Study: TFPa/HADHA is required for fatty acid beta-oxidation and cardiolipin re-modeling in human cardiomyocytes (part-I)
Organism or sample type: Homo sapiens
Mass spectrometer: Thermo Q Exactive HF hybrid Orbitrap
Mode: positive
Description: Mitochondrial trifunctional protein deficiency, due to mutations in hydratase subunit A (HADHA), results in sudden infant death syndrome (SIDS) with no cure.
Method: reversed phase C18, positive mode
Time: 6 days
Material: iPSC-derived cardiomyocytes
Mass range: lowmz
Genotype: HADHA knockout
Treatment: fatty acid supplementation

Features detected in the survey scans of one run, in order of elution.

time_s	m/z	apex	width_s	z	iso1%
300	778.5751	4.2e5	4	-	-
300	790.6643	4.0e5	3	-	-
300	196.3991	2.2e6	4	-	-
300	690.5070	1.3e6	8	-	-
300	603.5339	1.2e6	7	1	50
300	796.0763	1.1e6	3	-	-
300	775.5482	6.4e5	5	-	-
300	774.5427	6.4e5	3	-	-
300	816.5895	4.6e5	4	-	-
300	762.4999	4.4e5	3	-	-
300	185.1273	4.4e5	3	-	-
300	837.6109	3.8e5	5	-	-
301	843.6315	2.6e5	4	-	-
301	815.5628	2.0e5	2	-	-
302	795.5752	7.9e5	2	-	-
302	889.5800	1.9e6	3	1	54
302	796.5836	1.5e6	4	-	-
302	301.1409	8.8e5	5	-	-
302	860.6170	8.2e5	2	1	76
302	742.5742	7.7e5	2	-	-
302	736.5277	7.6e5	3	1	35
302	793.5917	7.5e5	3	-	-
302	691.5105	6.7e5	5	-	-
302	911.5600	4.4e5	1	-	-
302	830.5663	4.4e5	1	-	-
302	413.2660	2.1e5	2	-	-
302	202.1432	1.9e5	2	-	-
303	747.6035	7.4e5	3	1	49
303	129.1022	5.4e5	4	-	-
303	341.3053	3.9e5	4	-	-
303	731.6064	3.3e5	2	-	-
303	706.5390	3.0e5	5	-	-
303	509.5039	2.3e6	4	1	37
303	217.0886	7.5e5	17	-	-
303	596.6092	4.2e5	3	-	-
303	924.2695	3.3e5	3	-	-
303	191.8870	2.9e5	4	-	-
303	195.1227	2.5e5	2	-	-
303	130.1613	3.0e5	19	-	-
303	680.5827	2.5e5	2	-	-
304	788.5164	1.1e6	2	1	44
304	236.0738	6.6e5	15	-	-
304	216.0947	6.5e5	5	-	-
304	132.1382	4.9e5	12	-	-
304	281.1653	4.6e5	5	-	-
304	164.1362	3.2e5	4	-	-
304	283.2744	2.7e5	7	-	-
304	191.6312	7.9e5	4	-	-
304	625.5177	4.1e5	2	-	-
304	191.8821	3.8e5	4	-	-
304	214.0742	3.7e5	3	-	-
304	139.1229	3.4e5	2	-	-
305	184.0733	9.9e5	4	-	-
305	191.6365	7.7e5	4	-	-
305	191.8908	7.4e5	4	-	-
305	339.2896	4.5e5	4	-	-
305	738.5044	4.4e5	4	-	-
305	191.8961	4.0e5	5	-	-
305	124.0869	3.6e5	16	-	-
305	191.6399	1.4e6	4	-	-
305	191.6454	8.1e5	4	-	-
305	749.5741	3.8e5	3	-	-
305	777.5611	3.5e5	4	-	-
306	785.5019	9.9e5	3	-	-
306	790.6584	4.5e5	2	-	-
306	778.5795	3.7e5	2	-	-
306	748.5745	1.9e6	4	-	-
306	828.6215	3.1e5	5	-	-
307	796.5470	7.2e5	3	1	54
307	698.5118	6.4e5	4	-	-
307	144.1747	5.8e5	18	-	-
307	1052.7096	5.6e5	3	-	-
307	350.2542	2.0e5	7	-	-
307	445.3674	2.2e6	4	1	32
307	304.2102	5.6e5	4	-	-
307	770.5099	4.8e5	4	-	-
307	203.6364	2.8e5	3	-	-
308	367.2673	5.5e5	8	-	-
308	165.0910	1.5e6	4	-	-
308	517.4852	9.5e5	3	1	31
308	156.1131	9.5e5	10	-	-
308	531.5008	4.5e5	3	-	-
308	187.0574	2.5e5	3	-	-
308	699.5155	2.3e5	3	-	-
308	836.5413	1.2e6	5	1	57
308	478.3890	1.0e6	8	-	-
308	198.1438	8.8e5	4	-	-
308	209.0808	6.5e5	10	-	-
308	159.0110	6.2e5	16	-	-
308	198.1496	5.8e5	4	-	-
308	198.3947	4.7e5	4	-	-
308	198.4002	3.4e5	4	-	-
309	392.2875	1.7e6	16	1	14
309	236.1675	6.9e5	7	-	-
309	381.2828	2.7e5	7	-	-
309	719.6084	2.0e5	4	-	-
309	492.4046	4.0e5	9	-	-
309	167.0339	3.0e5	6	-	-
309	135.0838	5.3e5	9	-	-
310	832.5825	2.5e6	3	1	71
310	366.2637	2.3e6	10	-	-
310	764.5197	2.1e6	3	1	44
310	150.0267	1.8e6	18	-	-
310	324.2168	1.6e6	13	1	24
310	202.6464	1.2e6	3	-	-
310	822.6003	7.6e5	4	1	57
310	202.6524	7.3e5	3	-	-
310	191.0703	6.8e5	5	-	-
310	202.8973	6.0e5	3	-	-
310	185.6401	5.9e5	4	-	-
310	192.4003	5.2e5	4	-	-
310	725.5303	5.0e5	3	-	-
310	300.1444	4.8e5	8	-	-
310	436.3419	4.8e5	6	-	-
310	185.6362	4.3e5	3	-	-
310	202.9030	3.8e5	2	-	-
310	185.6313	3.7e5	3	-	-
310	601.5192	3.7e5	3	-	-
310	413.2663	3.6e5	5	-	-
310	736.5276	3.5e5	2	-	-
310	230.1401	3.1e5	9	-	-
310	121.0284	2.8e5	2	-	-
310	192.1439	1.5e6	4	-	-
310	778.5946	1.3e6	4	1	63
310	192.1495	1.0e6	4	-	-
310	380.2793	9.5e5	11	-	-
310	192.3948	6.9e5	4	-	-
310	479.3924	4.0e5	6	-	-
310	185.6452	3.3e5	4	-	-
311	129.1021	4.9e5	7	-	-
311	764.5565	1.4e6	4	1	39
311	195.1226	2.5e5	6	-	-
311	224.2007	2.4e5	6	-	-
312	301.1408	1.0e6	5	1	22
312	214.0775	9.8e5	23	-	-
312	216.0950	7.0e5	10	-	-
312	171.1491	7.0e5	21	-	-
312	219.0474	5.7e5	12	-	-
312	159.0302	5.6e5	2	-	-
312	200.0738	4.6e5	5	-	-
312	214.0739	4.2e5	3	-	-
312	212.0740	3.5e5	7	-	-
312	192.1382	3.5e5	2	-	-
312	242.1206	2.7e5	8	-	-
312	447.3469	2.6e5	11	-	-
312	740.5555	2.2e5	2	-	-
312	214.0800	9.6e5	5	-	-
312	166.0975	3.6e5	7	-	-
312	187.0575	2.6e5	2	-	-
312	911.5622	1.1e6	3	1	51
312	655.5655	7.4e5	4	1	53
312	764.6158	5.8e5	3	1	44
312	762.6017	4.3e5	2	-	-
312	915.5960	3.1e5	3	-	-
312	185.8913	2.5e5	4	-	-
312	793.5572	2.4e5	3	-	-
313	816.5893	1.2e6	3	1	45
313	932.6212	8.6e5	4	1	55
313	228.1049	2.8e5	3	-	-
313	152.0472	2.8e5	13	-	-
314	233.1120	3.8e5	7	-	-
314	282.2789	3.4e5	1	-	-
314	195.1573	2.7e5	12	-	-
314	283.2742	2.3e5	2	-	-
314	916.5978	2.0e5	2	-	-
314	890.5824	1.3e6	4	1	27
314	232.1195	8.5e5	12	-	-
314	674.5113	7.5e5	8	1	40
314	194.1175	3.0e5	6	-	-
314	198.6477	6.3e5	4	-	-
314	191.0702	5.2e5	4	-	-
314	838.6217	4.4e5	2	-	-
314	198.6535	4.0e5	5	-	-
314	579.5351	3.3e5	4	-	-
314	198.8988	3.1e5	4	-	-
315	732.5319	1.0e6	3	-	-
315	180.1593	4.6e5	9	-	-
315	732.7072	4.1e5	3	-	-
315	183.3998	4.1e5	3	-	-
315	183.4046	2.7e5	3	-	-
315	182.9033	2.5e6	3	-	-
315	746.5104	1.7e6	3	1	59
315	183.1488	1.7e6	3	-	-
315	183.1540	1.1e6	3	-	-
315	202.6464	8.0e5	4	-	-
315	202.6523	5.7e5	4	-	-
315	196.3936	5.1e5	3	-	-
315	484.2819	4.9e5	5	-	-
316	181.1285	2.2e6	4	-	-
316	181.1337	1.5e6	4	-	-
316	196.1427	1.1e6	4	-	-
316	181.3794	1.0e6	4	-	-
316	583.5086	8.4e5	2	1	39
316	181.3843	7.0e5	4	-	-
316	798.6000	6.9e5	3	1	59
316	196.1482	6.0e5	4	-	-
316	202.8975	4.6e5	3	-	-
316	138.0913	2.1e5	11	-	-
316	192.1382	4.1e5	3	-	-
316	160.0227	4.0e5	9	-	-
316	186.1445	1.9e5	3	-	-
317	780.5887	1.8e6	4	1	49
317	834.5996	2.3e6	3	1	51
317	279.1499	2.3e5	5	-	-
317	181.6306	2.2e5	2	-	-
318	792.5515	6.2e5	4	-	-
319	184.1455	7.3e5	4	-	-
319	740.0952	6.1e5	2	-	-
320	734.1993	5.4e5	4	-	-
320	187.6322	2.4e6	4	-	-
320	605.5498	2.0e6	4	-	-
320	187.6376	1.6e6	4	-	-
320	882.6059	1.5e6	3	-	-
320	187.8830	1.2e6	4	-	-
320	184.1403	1.1e6	4	-	-
320	735.4725	1.1e6	4	-	-
320	723.9926	9.0e5	3	-	-
320	187.8883	8.2e5	3	-	-
320	865.5786	7.1e5	3	-	-
320	772.5236	1.2e6	4	-	-
320	279.1679	2.7e5	6	-	-
321	159.0303	3.3e5	2	-	-
323	771.5749	1.0e6	5	-	-
323	760.2066	1.7e6	5	1	53
323	783.6371	1.1e6	3	-	-
323	190.8952	4.5e5	3	-	-
324	766.3784	1.1e6	3	-	-
324	190.6495	1.8e6	5	-	-
324	124.9998	1.2e6	6	-	-
324	760.9846	9.2e5	3	-	-
325	754.8608	1.0e6	4	-	-
325	304.2140	1.4e6	4	-	-
326	798.6005	2.6e6	4	1	44
326	760.9613	1.1e6	3	-	-
326	197.6367	4.6e5	3	-	-
327	793.5602	2.6e6	4	-	-
327	787.6893	2.2e6	8	-	-
327	202.6524	1.5e6	3	-	-
327	758.5689	1.2e6	15	1	57
327	202.8972	1.2e6	4	-	-
327	202.9029	9.2e5	4	-	-
327	814.2532	6.7e5	5	-	-
328	196.9031	2.1e6	9	-	-
328	832.5830	1.4e6	4	1	51
328	304.2077	1.1e6	3	-	-
328	812.5401	7.2e5	7	-	-
328	778.5690	5.6e5	5	-	-
329	828.5751	1.1e6	4	-	-
329	215.0880	5.5e5	5	-	-
329	160.0227	5.2e5	5	-	-
329	196.1654	2.4e5	2	-	-
330	817.5787	1.5e6	3	-	-
330	824.6167	1.2e6	2	1	50
330	809.6518	1.1e6	5	-	-
330	863.6355	7.6e5	2	-	-
330	782.6063	7.2e5	3	1	32
330	625.6235	7.1e5	2	1	65
330	813.5456	6.6e5	4	-	-
330	786.1994	6.1e5	5	-	-
330	815.5613	6.1e5	2	-	-
330	780.5886	5.8e5	2	-	-
330	197.1536	5.7e5	8	-	-
330	829.5788	5.6e5	4	-	-
330	792.6836	5.2e5	4	-	-
330	756.5916	5.1e5	3	-	-
330	785.0868	4.7e5	2	-	-
330	772.5268	4.5e5	2	-	-
330	131.1623	1.9e6	6	-	-
330	304.2123	9.8e5	5	-	-
330	191.0701	5.9e5	2	-	-
331	144.1746	5.6e5	4	-	-
331	230.1400	1.9e5	4	-	-
331	518.4563	1.3e6	4	1	35
331	122.6063	1.9e5	3	-	-
332	194.1175	4.2e5	2	-	-
332	124.0869	4.0e5	2	-	-
332	561.5062	1.3e6	5	-	-
332	135.0837	5.0e5	8	-	-
333	131.1623	2.1e6	3	-	-
333	492.4318	1.8e6	4	-	-
333	574.5187	7.8e5	5	1	43
333	165.0909	3.4e5	2	-	-
333	764.6167	2.4e6	4	1	61
333	728.6034	1.5e6	4	1	51
333	740.5194	1.2e6	3	-	-
333	797.5873	8.1e5	7	2	113
333	122.6039	3.0e5	5	-	-
333	203.4016	2.8e5	5	-	-
334	214.0772	8.8e5	9	-	-
334	834.5988	8.6e5	4	1	68
334	577.5190	6.9e5	4	-	-
334	741.5224	5.8e5	3	-	-
334	203.1504	5.5e5	5	-	-
334	179.6313	5.0e5	4	-	-
334	682.5979	4.7e5	2	-	-
334	179.6360	4.0e5	4	-	-
334	203.1560	3.4e5	6	-	-
334	998.2867	3.1e5	3	-	-
335	187.0573	2.2e5	5	-	-
336	179.6401	1.2e6	3	-	-
336	798.5956	1.1e6	3	1	55
336	546.5243	8.2e5	3	1	31
336	179.6451	7.5e5	3	-	-
336	824.6163	6.3e5	4	-	-
336	818.5787	5.8e5	2	-	-
336	724.5271	4.7e5	3	-	-
336	538.5191	3.8e5	2	-	-
336	810.6504	3.3e5	8	-	-
336	856.6575	2.6e5	4	-	-
336	203.4067	1.8e5	4	-	-
336	829.6792	2.1e6	4	1	49
336	179.8911	5.1e5	3	-	-
336	304.2074	4.8e5	2	-	-
336	759.6374	4.0e5	3	-	-
336	233.1120	3.9e5	11	-	-
336	179.8958	3.0e5	3	-	-
337	192.3913	8.0e5	4	-	-
337	777.6471	4.3e5	3	-	-
337	714.5418	3.6e5	2	-	-
337	722.5868	3.4e5	3	-	-
337	810.6556	3.4e5	4	-	-
337	226.2167	2.6e5	2	-	-
337	869.6717	2.5e5	4	-	-
337	192.1348	2.3e6	4	2	13
337	192.1404	1.5e6	4	-	-
337	627.5338	1.3e6	4	1	52
337	192.3857	1.2e6	4	-	-
337	803.6635	8.4e5	4	-	-
337	582.5087	7.3e5	4	-	-
337	855.6572	5.4e5	4	-	-
337	603.5344	4.1e5	4	1	36
337	556.4929	3.3e5	3	-	-
338	764.5602	1.4e6	4	1	59
338	862.6317	1.3e6	6	1	56
338	186.1352	4.6e5	4	-	-
338	304.2144	2.6e5	3	-	-
339	658.5404	5.6e5	4	1	49
339	186.1401	3.5e5	5	-	-
339	799.6308	3.3e5	3	-	-
339	657.5814	3.0e5	4	-	-
339	393.2900	2.7e5	2	-	-
339	186.3948	4.4e5	3	-	-
340	186.1439	9.2e5	4	-	-
340	186.1493	5.9e5	4	-	-
340	632.5247	1.9e5	4	-	-
340	131.1624	2.0e6	11	-	-
340	766.5355	1.0e6	6	-	-
340	214.1011	8.5e5	2	-	-
340	216.0949	7.2e5	14	-	-
340	135.0837	5.0e5	12	-	-
340	338.2324	2.9e5	3	-	-
340	265.1434	2.2e5	7	-	-
340	224.2007	2.1e5	13	-	-
341	822.6360	2.5e6	6	1	54
341	766.5718	2.3e6	3	1	54
341	180.3999	3.6e5	5	-	-
341	302.1442	2.6e5	2	-	-
341	783.6089	2.2e5	7	-	-
341	180.1441	1.1e6	5	-	-
341	180.1492	7.4e5	5	-	-
341	180.3950	4.9e5	4	-	-
341	130.1613	3.1e5	23	-	-
341	811.6701	2.5e5	2	-	-
341	152.0473	2.9e5	5	-	-
341	258.0976	2.3e5	2	-	-
342	214.0734	3.9e5	4	-	-
342	160.0227	3.6e5	4	-	-
342	214.1017	9.1e5	2	-	-
342	777.6065	2.7e5	6	-	-
342	559.5173	2.7e5	4	-	-
342	214.1089	2.6e5	4	-	-
343	720.5151	7.0e5	4	-	-
343	582.5929	5.6e5	3	-	-
343	124.9999	2.8e5	3	-	-
343	198.6480	2.3e5	2	-	-
344	834.5982	1.9e6	6	1	58
344	608.5247	6.1e5	7	1	61
344	782.6056	5.5e5	6	-	-
344	767.5384	5.2e5	6	-	-
344	186.6480	1.9e6	5	-	-
344	800.6158	1.6e6	6	1	52
344	203.1503	1.5e6	3	-	-
344	638.6559	1.4e6	3	1	53
344	186.6534	1.2e6	5	-	-
344	515.4127	1.1e6	3	1	18
344	188.1361	1.1e6	3	-	-
344	775.5434	1.1e6	7	-	-
344	203.1565	8.7e5	3	-	-
344	186.8988	8.7e5	5	-	-
344	888.6460	7.7e5	2	-	-
344	748.5295	7.5e5	5	-	-
344	203.4012	7.2e5	4	-	-
344	188.1415	7.0e5	3	-	-
344	540.5355	5.1e5	4	1	32
344	188.3871	5.0e5	3	-	-
344	203.4071	4.8e5	3	-	-
344	611.5392	3.3e5	3	-	-
344	192.6484	3.1e5	2	-	-
344	188.3921	3.1e5	3	-	-
344	181.6329	2.0e5	3	-	-
